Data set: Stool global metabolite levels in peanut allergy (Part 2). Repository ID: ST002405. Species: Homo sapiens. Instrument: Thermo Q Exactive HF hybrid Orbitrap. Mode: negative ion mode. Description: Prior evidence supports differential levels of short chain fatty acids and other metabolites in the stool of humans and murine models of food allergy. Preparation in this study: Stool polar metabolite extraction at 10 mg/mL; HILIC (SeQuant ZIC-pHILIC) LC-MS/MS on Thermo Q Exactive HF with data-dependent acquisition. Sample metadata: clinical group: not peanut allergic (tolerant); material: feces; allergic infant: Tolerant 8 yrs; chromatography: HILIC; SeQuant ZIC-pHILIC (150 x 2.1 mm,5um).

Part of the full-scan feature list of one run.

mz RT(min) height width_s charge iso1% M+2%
435.081 7.80 1.1e5 11 - - -
221.057 7.80 9.7e4 18 - - -
139.050 7.80 9.4e4 14 - - -
249.061 7.80 8.7e4 17 - - -
101.023 7.80 7.7e4 22 - - -
333.076 7.80 6.7e4 28 - - -
283.094 7.80 5.7e4 17 - - -
114.935 7.80 5.6e4 26 - - -
227.023 7.80 5.1e4 14 - - -
96.976 7.80 5.1e4 14 - - -
91.054 7.80 5.0e4 12 - - -
180.066 7.80 4.8e4 6 - - -
190.018 7.80 4.5e4 9 - - -
135.031 7.83 1.4e5 14 - - -
103.039 7.83 8.9e4 6 - - -
437.120 7.83 8.5e4 11 - - -
364.115 7.83 6.3e4 9 - - -
309.120 7.83 5.4e4 33 - - -
90.027 7.83 5.4e4 11 - - -
91.039 7.83 5.2e4 6 - - -
319.104 7.83 5.2e4 8 - - -
171.102 7.83 5.0e4 12 - - -
113.060 7.83 5.0e4 20 - - -
197.068 7.83 4.8e4 16 - - -
246.026 7.83 4.6e4 6 - - -
176.056 7.83 4.4e4 12 - - -
124.039 7.83 4.1e4 26 - - -
93.000 7.83 4.0e4 28 - - -
192.088 7.83 3.8e4 14 - - -
183.029 7.86 1.4e5 12 - - -
242.023 7.86 1.1e5 16 - - -
137.024 7.86 9.1e4 11 - - -
306.119 7.86 7.2e4 9 - - -
363.141 7.86 7.1e4 14 - - -
147.031 7.86 6.9e4 11 - - -
123.901 7.86 6.7e4 12 - - -
287.103 7.86 6.6e4 9 - - -
433.088 7.86 6.0e4 7 - - -
438.104 7.86 5.0e4 11 - - -
174.985 7.86 4.4e4 21 - - -
